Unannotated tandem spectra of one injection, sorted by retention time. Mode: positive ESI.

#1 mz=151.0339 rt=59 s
147.036  15.5
146.030  55.4
141.050  6.6
135.947  8.6
131.913  11.5
130.020  9.7
128.093  6.6
128.034  7.7
128.018  13.5
125.010  9.3
124.015  19.2
123.014  46.1
119.033  17.2
118.033  100.0
111.011  14.1
110.008  44.8
105.003  57.8
101.023  6.4
100.025  29.2
87.996  21.6
86.992  36.9
85.946  10.6
84.011  11.0
82.015  30.0
68.981  14.8
68.925  5.3

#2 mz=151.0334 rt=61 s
147.029  5.6
146.030  54.0
130.031  4.0
130.015  3.6
129.019  7.3
128.019  44.5
124.015  15.9
123.013  64.9
120.031  7.6
119.035  13.2
118.035  73.6
111.007  6.7
110.955  5.2
110.009  32.3
106.002  21.6
105.968  4.0
105.002  100.0
101.022  5.3
100.024  34.7
88.993  6.1
88.014  4.4
86.993  23.7
83.012  4.6
82.013  22.1
68.983  9.8
66.944  3.9
66.019  13.0
63.961  6.8

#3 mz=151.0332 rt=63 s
147.028  8.0
146.030  75.8
143.066  3.6
133.996  3.7
129.018  4.0
128.019  41.8
125.011  3.8
124.013  15.3
123.014  60.5
119.039  10.9
118.034  62.5
110.009  34.4
106.003  16.5
105.003  100.0
102.863  3.6
102.020  5.4
100.023  31.3
96.989  4.4
88.992  3.7
86.992  31.9
84.014  7.5
82.030  3.5
82.015  12.5
70.976  3.8
68.982  25.0
66.019  9.6
57.033  3.8
54.900  6.2

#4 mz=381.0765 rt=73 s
381.081  100.0
299.068  8.2
297.976  9.0
295.012  9.7
289.060  14.3
229.021  7.7
221.009  12.8
219.026  8.7
213.004  5.4
203.053  7.4
201.016  7.2
200.204  10.0
183.988  8.4
175.016  6.9
173.980  7.2
144.956  10.5
142.954  11.3
92.971  9.5

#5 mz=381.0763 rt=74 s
381.080  100.0
322.029  14.6
269.088  6.1
263.062  6.4
262.996  8.9
260.997  8.9
260.967  8.7
241.009  6.4
219.028  13.4
213.037  8.7
211.023  7.1
203.054  12.5
201.016  6.8
200.046  14.1
196.977  7.3
187.029  7.3
177.994  9.2
173.980  7.1
169.019  15.3
160.014  15.3
145.002  9.6
137.018  14.4
131.033  10.6
116.049  6.8
115.957  6.8
110.975  11.8
97.030  5.4
56.054  8.7

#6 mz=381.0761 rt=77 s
381.079  100.0
347.327  5.3
301.976  6.0
283.964  5.7
283.040  4.5
271.055  7.2
259.039  4.8
252.951  5.6
238.036  8.4
232.039  8.8
229.028  4.1
202.019  5.7
201.017  4.0
200.047  12.0
199.009  7.6
196.025  8.1
188.994  5.0
175.924  4.7
175.017  4.3
174.968  4.5
162.974  5.3
156.081  4.8
137.014  4.7
135.015  6.5
124.008  4.7
120.004  6.5
108.976  5.1
103.856  7.5

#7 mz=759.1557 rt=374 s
759.157  14.1
598.105  19.3
597.100  60.9
459.049  10.7
435.052  35.7
417.037  12.3
409.041  22.4
408.048  23.4
407.044  100.0
405.048  18.2
394.039  11.1
359.021  10.1
342.015  14.1
341.013  57.3
331.029  10.9
329.013  11.5
315.032  9.5
313.012  10.9
305.008  19.4
304.002  20.6
302.996  20.4
280.005  10.1
273.991  16.1
273.001  9.3
260.983  21.8
244.985  12.7
216.975  10.9
97.027  15.9

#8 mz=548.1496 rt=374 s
391.075  14.2
373.112  8.2
372.096  100.0
372.014  6.5
371.402  7.3
301.035  6.5
300.029  7.3
283.049  9.9
277.061  14.4
272.023  7.6
265.036  18.5
263.025  9.5
250.993  6.9
247.027  20.5
246.006  7.8
245.016  6.3
228.009  8.0
226.993  7.6
201.006  8.6
187.029  10.1
182.039  12.7
145.050  14.7
123.981  9.0
109.026  10.3
98.976  14.2
97.028  16.0
85.027  41.4
73.029  11.0

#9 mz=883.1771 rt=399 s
579.116  14.2
563.127  18.2
442.091  8.8
441.080  11.9
412.108  7.5
410.080  13.0
409.091  51.9
393.100  10.3
331.049  12.1
310.093  9.4
306.076  7.5
304.060  10.7
303.054  18.2
301.071  9.8
289.039  9.0
287.051  9.8
283.065  7.5
275.063  8.6
273.060  10.7
272.069  12.5
271.059  56.3
259.061  21.3
155.029  7.9
154.023  8.2
153.019  100.0
151.040  9.2
139.038  19.7
123.044  26.6

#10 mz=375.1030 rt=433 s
375.107  100.0
329.064  6.6
308.959  5.5
273.041  10.5
232.033  9.1
213.041  9.6
212.050  10.2
200.194  13.8
149.023  9.9
135.044  8.3
96.018  7.7
95.012  8.8

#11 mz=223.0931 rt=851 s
207.188  13.0
187.961  7.7
177.054  6.0
169.032  6.8
155.973  12.8
151.052  4.3
150.031  9.8
149.816  4.5
149.022  100.0
148.908  5.3
132.955  5.5
122.031  7.7
121.039  20.6
119.953  9.1
111.043  6.8
109.101  7.0
91.052  5.7
69.934  5.9
65.038  4.3

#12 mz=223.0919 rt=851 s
208.033  4.3
181.094  4.9
177.954  5.9
177.052  3.8
167.040  4.4
165.054  6.8
155.972  5.6
150.027  19.3
149.023  100.0
147.857  3.4
137.965  6.6
136.100  4.9
121.033  7.7
94.040  6.9
65.038  10.5
61.040  4.9
55.898  4.7

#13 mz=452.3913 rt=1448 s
435.379  6.6
396.366  6.4
370.703  8.2
369.194  8.6
361.792  5.7
358.327  7.6
241.888  6.2
241.153  6.6
240.086  10.1
239.147  100.0
218.034  7.8
207.052  5.3
177.112  7.2
134.088  6.8
133.110  7.4
133.087  36.8
127.965  8.0
95.084  7.6
89.057  12.5
45.033  17.9

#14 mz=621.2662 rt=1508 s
621.274  100.0
619.515  8.6
588.228  8.8
562.258  14.2
561.255  51.1
534.273  11.2
533.262  19.8
533.057  8.6
505.223  13.6
501.228  9.1
489.246  9.6
479.230  10.2
477.213  10.7
476.258  11.2
475.214  11.0
474.961  9.9
473.205  16.3
459.221  9.4
447.219  19.8
446.209  18.4
422.154  10.4
421.100  8.8
327.949  8.8
309.019  10.2
297.227  15.8
215.921  12.6
126.981  10.7
86.050  10.4

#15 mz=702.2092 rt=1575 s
447.118  14.2
446.117  19.5
445.118  43.6
430.084  12.2
429.087  32.8
373.099  18.1
372.101  27.8
371.100  86.7
359.028  13.5
357.068  12.9
356.070  30.7
355.071  69.0
342.022  15.0
341.015  31.7
299.061  27.5
297.083  21.9
285.008  13.2
283.049  12.9
282.051  20.2
281.050  32.6
266.998  53.7
225.046  17.8
224.061  12.6
223.064  100.0
207.033  15.4
147.063  20.6
91.056  14.2
73.047  39.2

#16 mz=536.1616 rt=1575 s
520.142  20.0
504.104  15.3
503.107  43.0
415.035  35.6
362.224  15.8
328.961  18.8
326.971  22.1
299.306  27.7
299.064  81.2
283.283  16.1
283.050  27.0
282.280  54.0
282.049  21.2
281.296  14.0
281.050  100.0
267.013  13.7
266.020  15.3
265.017  41.4
225.042  17.4
221.087  14.6
207.029  16.7
168.056  13.0
167.056  26.3
149.045  77.4
147.065  60.7
94.067  14.6
91.062  17.9
73.046  98.4

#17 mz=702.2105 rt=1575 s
446.116  17.1
445.118  55.5
429.089  30.4
373.099  16.6
372.102  38.4
371.101  100.0
360.027  13.2
359.032  27.5
357.067  18.6
356.070  38.5
355.071  81.4
342.016  11.9
341.016  31.0
299.064  27.4
297.084  16.4
285.009  28.9
283.047  17.2
282.051  20.4
281.050  65.8
266.997  51.6
225.043  30.0
224.063  17.6
223.063  94.4
207.032  26.3
167.055  15.6
149.044  13.0
147.067  17.2
73.046  85.4

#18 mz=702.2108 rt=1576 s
447.115  10.3
446.118  16.3
445.119  54.5
430.084  14.0
429.089  15.3
373.094  8.6
372.104  34.3
371.100  100.0
357.069  10.2
356.071  17.7
355.069  69.4
342.024  12.1
341.017  23.6
299.060  17.5
297.082  25.4
285.012  18.9
282.049  10.9
281.051  52.8
266.998  35.4
225.041  20.9
224.062  9.8
223.063  45.9
207.033  19.4
167.052  11.0
149.046  21.2
147.063  9.8
91.057  10.2
73.047  36.6

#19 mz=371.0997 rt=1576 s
356.082  7.5
355.073  20.3
339.033  7.7
287.000  8.7
286.035  10.6
285.014  8.7
281.132  12.0
278.971  9.8
268.970  9.3
266.999  31.3
251.969  15.1
248.989  18.5
207.034  8.1
191.000  14.5
185.113  8.9
155.073  8.1
151.025  16.8
149.042  10.8
123.044  8.7
117.075  9.1
117.037  7.9
93.063  12.2
93.051  8.1
91.059  42.1
83.049  12.0
73.047  100.0
64.936  7.7
45.033  10.4

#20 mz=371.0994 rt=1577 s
356.070  13.9
355.069  13.0
336.992  6.6
327.210  6.3
304.018  6.3
286.013  7.0
285.011  10.1
267.999  16.3
266.999  13.6
261.025  8.1
260.026  15.3
251.961  8.7
250.969  18.2
234.962  10.0
225.042  14.4
207.029  18.2
191.000  9.3
155.074  8.2
149.046  13.5
134.019  6.2
133.089  10.4
95.018  8.5
91.057  35.1
90.939  6.2
77.005  14.1
74.046  9.8
73.047  100.0
45.038  6.3

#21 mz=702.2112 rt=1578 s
447.117  16.8
446.123  26.8
445.120  71.4
430.090  16.8
429.086  34.5
373.102  19.9
372.102  38.6
371.100  100.0
359.026  18.9
356.071  33.4
355.069  69.5
342.017  26.5
341.019  35.7
299.061  46.0
297.082  30.0
285.009  33.5
282.051  20.4
281.052  77.7
267.999  18.7
267.000  46.6
224.064  28.1
223.064  80.3
208.033  14.4
207.032  37.6
167.056  22.0
149.044  30.3
147.067  21.9
73.047  52.9

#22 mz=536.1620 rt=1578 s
521.144  9.7
519.133  11.7
504.106  32.5
503.107  30.2
416.037  8.5
415.040  27.9
359.029  12.7
326.965  21.2
299.303  15.9
299.064  35.8
283.047  19.3
282.279  37.6
282.055  18.3
281.295  8.3
281.052  100.0
265.020  13.7
226.044  7.8
225.044  8.4
223.060  10.7
221.083  21.8
208.033  8.2
207.034  13.3
167.054  14.3
150.046  10.5
149.044  50.0
147.065  51.8
91.058  15.2
73.047  42.9

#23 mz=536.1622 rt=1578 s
536.163  9.3
519.132  9.2
505.105  16.3
504.108  12.7
503.103  32.2
416.039  8.0
415.038  26.1
345.979  7.9
341.018  9.0
326.967  17.4
300.062  13.9
299.063  32.9
283.044  8.4
282.278  36.4
282.050  29.3
281.050  100.0
266.998  6.5
225.043  12.8
221.083  27.1
207.030  8.1
167.056  12.2
165.079  7.6
149.047  34.8
148.068  7.8
147.065  40.0
91.058  6.3
74.047  7.0
73.046  25.4

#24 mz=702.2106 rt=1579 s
446.115  9.7
445.117  51.9
430.088  12.5
429.085  24.5
373.095  11.4
372.100  28.7
371.101  100.0
360.029  10.1
359.024  12.7
356.070  24.3
355.069  73.6
342.022  13.6
341.017  19.8
299.060  31.5
298.084  10.4
297.082  28.5
285.010  19.1
281.050  68.8
267.998  11.0
266.998  38.9
225.043  18.7
224.064  15.7
223.063  80.8
207.032  22.6
167.055  12.6
149.044  18.7
147.066  10.0
73.047  51.7

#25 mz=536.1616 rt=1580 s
520.151  7.3
519.141  12.1
505.112  12.0
504.112  13.6
503.105  21.9
416.040  9.8
415.035  27.1
344.976  10.2
341.018  6.1
326.966  12.4
300.061  8.6
299.307  8.8
299.061  60.5
283.054  12.2
282.279  30.4
282.048  14.4
281.290  7.9
281.052  100.0
265.021  11.4
221.083  10.8
207.032  11.3
167.056  22.0
165.074  7.9
150.047  9.4
149.047  18.7
147.066  44.4
91.057  16.2
73.047  44.6

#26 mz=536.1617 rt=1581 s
521.139  8.3
520.140  19.6
519.136  20.7
505.108  12.2
504.105  11.8
503.111  30.1
416.041  7.8
415.035  19.9
344.971  12.4
326.965  10.3
300.064  14.4
299.060  36.5
283.041  8.6
282.279  25.4
282.050  25.7
281.294  22.9
281.050  100.0
267.003  8.2
265.020  10.7
225.044  9.1
222.084  6.4
221.087  21.0
207.031  9.5
167.057  11.1
149.046  43.0
147.066  44.6
91.056  14.6
73.047  23.6

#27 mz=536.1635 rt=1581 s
520.140  10.7
519.138  23.2
505.104  7.9
504.112  11.1
503.106  32.4
416.033  10.2
415.035  34.3
344.977  19.5
341.015  9.2
326.967  21.4
301.059  12.0
300.059  22.1
299.061  72.6
283.050  16.0
282.280  49.9
282.052  31.1
281.051  100.0
266.024  9.7
265.021  15.6
239.096  12.3
223.063  14.3
221.083  12.5
167.055  29.3
149.043  37.6
148.069  9.0
147.065  73.9
91.056  9.2
73.047  68.8

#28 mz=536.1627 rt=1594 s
521.135  5.5
519.139  16.7
505.097  10.4
504.109  14.2
503.110  35.4
415.035  24.0
344.976  11.5
341.018  9.0
326.968  16.9
301.063  5.5
300.064  14.9
299.305  7.5
299.063  52.5
283.283  7.1
283.035  7.0
282.279  45.8
282.052  16.9
281.293  10.6
281.050  100.0
265.019  8.9
239.095  6.9
221.083  9.4
207.033  7.0
167.055  21.9
149.045  22.5
147.064  47.7
91.058  11.3
73.047  42.5

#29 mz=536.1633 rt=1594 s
521.138  7.5
520.134  7.4
519.137  7.8
505.100  13.1
504.106  18.1
503.108  37.1
415.038  20.1
345.970  10.1
341.020  15.3
326.964  17.6
300.065  10.9
299.062  34.4
283.284  16.1
283.047  9.8
282.279  71.2
282.051  35.1
281.296  7.6
281.050  100.0
265.022  13.2
221.085  18.0
207.034  12.0
167.054  27.1
150.045  8.2
149.045  33.6
148.065  7.0
147.065  74.0
91.056  7.0
73.047  58.2

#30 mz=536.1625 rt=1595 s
536.163  9.8
520.144  12.9
519.141  14.1
505.109  9.9
504.107  12.7
503.107  31.2
415.036  11.1
344.977  10.1
341.019  9.6
326.964  14.0
300.060  13.6
299.309  11.2
299.060  49.0
283.281  16.5
283.041  7.8
282.280  52.6
282.051  19.3
281.051  100.0
265.021  11.3
225.042  6.8
223.064  11.3
221.085  9.5
207.032  19.0
167.055  25.3
149.044  37.3
147.066  44.2
91.056  18.0
73.046  22.7

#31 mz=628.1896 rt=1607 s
626.326  4.8
446.119  8.2
445.121  17.6
429.091  5.8
373.100  4.8
372.099  24.5
371.101  100.0
359.017  5.0
357.071  7.6
356.063  13.6
355.070  29.6
343.017  10.0
341.018  6.1
299.062  19.4
297.084  11.9
285.012  11.2
281.111  5.0
281.050  36.7
266.999  22.9
225.065  5.0
225.044  24.8
224.062  9.8
223.063  66.7
207.032  19.2
167.054  12.1
149.044  9.6
91.056  7.5
73.046  51.5

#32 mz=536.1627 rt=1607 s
536.162  20.4
521.140  9.5
519.136  8.5
504.110  8.1
503.108  33.2
415.038  17.8
341.023  12.3
326.969  8.7
299.307  17.8
299.058  36.3
283.281  15.9
283.047  7.0
282.278  100.0
282.046  18.1
281.298  11.3
281.051  72.7
265.022  10.6
239.097  7.3
223.063  8.4
221.084  12.3
198.872  7.0
171.170  8.2
149.044  18.4
147.065  30.2
105.035  6.8
89.058  7.5
73.046  30.7
60.891  7.9

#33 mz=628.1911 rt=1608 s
446.122  8.4
445.120  22.5
373.097  19.9
372.101  36.1
371.100  100.0
358.072  6.4
356.068  8.4
355.070  47.0
343.016  6.5
341.016  15.3
300.061  10.3
299.085  9.3
299.060  20.8
298.079  6.7
297.081  21.6
285.008  29.0
282.052  12.2
281.051  69.3
268.000  7.6
266.998  35.4
225.042  12.7
224.063  12.0
223.064  78.4
207.032  25.6
149.045  11.8
91.057  17.5
75.043  10.3
73.047  41.1

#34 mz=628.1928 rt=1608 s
447.123  8.8
446.126  5.9
445.120  20.4
431.082  7.0
429.087  9.3
373.097  23.8
372.101  28.4
371.101  100.0
359.034  10.8
356.066  8.7
355.070  46.3
341.016  15.9
299.063  18.3
297.083  27.9
286.009  9.3
285.009  36.0
283.045  7.1
282.053  15.2
281.051  48.4
266.998  33.2
225.042  18.2
224.063  15.7
223.064  81.5
208.029  6.1
207.032  40.0
149.046  23.2
91.057  25.5
73.047  69.2

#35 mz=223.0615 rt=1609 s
215.984  4.9
209.029  9.6
209.012  11.5
208.030  20.3
207.033  100.0
194.997  7.0
192.002  5.3
191.002  27.2
179.964  4.9
177.952  5.1
175.978  7.5
169.034  5.6
164.984  10.4
152.953  6.4
152.026  5.2
151.027  6.2
138.972  5.1
137.007  10.0
130.942  9.0
120.993  5.1
119.002  5.3
95.059  17.2
92.895  6.1
91.057  7.7
82.053  5.3
75.026  13.2
74.050  5.2
73.047  11.2

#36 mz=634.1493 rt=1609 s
634.154  100.0
630.643  15.7
611.256  13.9
596.345  13.5
526.840  19.1
451.131  15.4
431.093  14.2
375.099  28.9
372.147  14.6
357.080  23.2
344.024  21.7
303.059  21.7
302.065  12.4
301.060  15.0
282.054  21.0
281.055  23.2
270.992  13.9
268.996  18.7
259.057  11.6
227.043  17.6
225.058  23.6
223.064  12.0
209.027  13.9
203.186  15.0
171.791  11.6
127.148  16.1
97.058  13.5
74.046  16.1

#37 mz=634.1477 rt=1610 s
634.149  100.0
629.401  7.1
599.244  8.5
557.405  6.9
461.288  7.8
451.121  6.9
448.115  9.5
393.097  7.1
374.095  7.3
373.101  18.2
357.059  6.9
356.101  11.1
344.010  9.0
303.086  7.1
302.062  8.3
293.178  7.1
288.005  9.2
283.062  13.5
263.235  8.3
227.048  14.2
225.064  16.3
223.061  8.5
211.037  7.3
177.115  7.8
149.052  7.6
135.082  8.3
125.094  9.7
121.101  9.2

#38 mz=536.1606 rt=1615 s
504.110  13.0
503.110  20.9
503.054  13.5
416.039  10.8
415.034  11.7
347.969  10.6
344.975  13.5
340.993  13.0
337.279  10.0
310.309  14.6
299.063  50.7
297.080  26.0
283.282  23.0
283.045  11.7
282.322  12.7
282.279  100.0
281.292  36.6
281.052  74.3
265.020  19.5
221.106  13.3
207.034  13.8
165.078  10.8
149.045  43.1
147.065  41.5
109.100  13.5
91.057  18.7
73.066  12.5
73.047  15.4

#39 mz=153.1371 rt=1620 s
153.140  100.0
123.091  6.4
121.076  5.0
121.051  8.6
81.894  9.8
68.048  9.1
57.037  10.9
56.050  13.2

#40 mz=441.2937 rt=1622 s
441.299  100.0
423.393  6.2
405.290  5.6
385.321  5.2
379.178  7.1
367.312  7.9
343.068  8.5
328.094  4.8
315.175  5.8
315.149  7.7
287.882  8.9
281.008  6.5
240.147  5.4
239.148  12.7
226.150  6.0
159.118  6.0
137.130  7.1
125.133  7.1
116.971  8.1
109.100  5.8
105.070  10.2
100.966  4.2
91.055  7.3
89.059  6.0
88.079  6.4
73.028  8.1
57.074  3.9

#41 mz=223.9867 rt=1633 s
207.186  20.5
200.976  9.7
196.011  10.2
193.000  10.6
185.115  10.4
182.961  20.3
178.957  16.3
177.956  66.4
169.940  19.0
167.945  9.9
161.968  20.5
159.945  14.5
157.986  16.3
156.980  26.9
155.974  100.0
141.934  34.8
138.970  24.8
137.963  33.2
133.965  23.7
132.959  30.3
128.925  17.6
126.964  10.8
121.071  12.0
115.954  13.6
114.948  19.2
96.937  39.1
95.059  12.0
91.056  10.8

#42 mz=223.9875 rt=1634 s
207.184  20.6
182.959  20.9
178.960  13.2
177.956  84.7
169.941  13.7
160.946  12.0
159.946  30.9
157.977  16.1
156.983  61.1
155.974  64.7
154.970  14.6
141.933  33.3
139.970  12.0
138.972  15.6
137.963  36.5
133.964  13.4
132.958  41.0
130.941  15.6
127.976  21.6
124.943  23.5
117.979  12.5
116.970  16.1
114.948  23.7
112.933  13.4
96.937  100.0
95.063  11.7
84.937  13.4
68.942  13.7

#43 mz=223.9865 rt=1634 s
207.183  12.6
200.973  10.3
182.960  34.6
178.957  10.1
177.955  64.4
170.939  8.8
169.943  13.4
159.945  20.2
157.984  24.5
156.983  27.8
155.974  100.0
141.960  9.9
141.935  50.4
137.964  22.4
132.958  14.8
126.965  15.0
122.082  12.3
118.965  12.8
117.979  8.9
117.937  11.7
115.948  19.1
114.947  15.2
97.940  13.6
96.936  20.2
85.944  12.8
85.099  8.8
68.943  18.3
48.061  8.8

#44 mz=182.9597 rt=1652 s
177.979  6.1
160.975  9.4
159.967  24.7
154.968  5.0
152.970  7.3
132.957  7.3
131.974  48.1
124.968  6.1
121.998  9.0
117.959  10.7
114.984  9.4
113.963  21.5
112.964  10.7
100.932  9.8
100.896  9.8
98.951  6.1
97.968  100.0
93.955  6.7
90.946  5.9
90.903  5.4
72.936  22.0
71.929  9.2
57.934  9.6
56.941  66.9
55.933  7.3
53.939  5.4
52.947  5.6
51.946  8.6

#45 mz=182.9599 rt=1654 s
159.968  20.9
156.079  9.1
155.062  11.3
151.960  10.2
145.924  9.1
144.961  9.9
141.957  24.2
137.966  10.5
132.958  12.1
131.972  53.2
130.943  11.8
128.955  17.1
128.938  13.8
126.943  16.8
118.942  10.5
115.980  22.0
113.965  54.5
108.955  10.2
100.893  14.1
99.972  10.5
98.946  9.4
97.968  100.0
90.945  11.0
84.938  16.5
74.951  13.2
58.943  8.0
55.944  13.5
53.939  14.1

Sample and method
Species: Nepenthes x ventrata
Mass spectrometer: Bruker Daltonics maXis series
Extract: polar (methanol buffer)
Time: 72 h
Treatment: untreated (no prey)
Material: pitcher tissue
Method: diluted 1:10 injection, positive mode
Data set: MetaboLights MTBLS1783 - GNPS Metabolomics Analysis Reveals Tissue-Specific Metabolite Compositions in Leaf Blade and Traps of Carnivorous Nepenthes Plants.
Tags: GNPS Metabolomics MetaboLights
